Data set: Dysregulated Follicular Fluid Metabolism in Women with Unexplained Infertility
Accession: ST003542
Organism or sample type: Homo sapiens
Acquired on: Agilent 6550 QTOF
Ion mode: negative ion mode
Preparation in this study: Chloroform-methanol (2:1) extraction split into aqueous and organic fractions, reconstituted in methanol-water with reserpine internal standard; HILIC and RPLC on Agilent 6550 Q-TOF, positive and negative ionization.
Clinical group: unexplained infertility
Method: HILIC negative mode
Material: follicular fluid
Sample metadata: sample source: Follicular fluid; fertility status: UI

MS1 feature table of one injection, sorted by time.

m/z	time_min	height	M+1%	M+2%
308.051	1.16	2.9e3	-	-
236.078	1.16	2.7e3	-	-
239.016	1.16	2.7e3	-	-
176.009	1.16	2.5e3	-	-
384.087	1.16	2.4e3	-	-
135.030	1.16	2.0e3	-	-
276.107	1.16	2.0e3	-	-
222.030	1.16	1.8e3	-	-
294.037	1.16	1.8e3	-	-
120.012	1.16	1.3e3	-	-
215.032	1.23	6.8e4	-	-
124.007	1.23	5.7e4	-	-
307.114	1.23	3.3e4	13	-
217.030	1.23	2.1e4	-	-
375.101	1.23	1.8e4	-	-
365.073	1.23	1.5e4	-	-
187.071	1.23	1.3e4	-	-
102.956	1.23	1.2e4	-	-
151.025	1.23	9.0e3	-	-
271.069	1.23	7.6e3	-	-
366.109	1.23	4.3e3	-	-
181.965	1.23	3.6e3	-	-
501.043	1.23	2.9e3	-	-
115.039	1.23	2.2e3	-	-
407.045	1.23	1.6e3	-	-
203.082	1.29	1.7e4	15	-
134.865	1.29	1.6e4	-	-
132.867	1.29	1.4e4	-	-
261.040	1.29	6.4e3	-	-
136.862	1.29	5.6e3	-	-
116.049	1.29	3.9e3	-	-
296.889	1.29	3.7e3	-	-
104.953	1.29	3.7e3	-	-
338.064	1.29	2.3e3	-	-
339.057	1.29	1.9e3	-	-
366.877	1.29	1.5e3	-	-
162.017	1.29	1.2e3	-	-
432.864	1.29	1.2e3	-	-
268.800	1.33	2.6e3	-	-
228.902	1.33	2.6e3	-	-
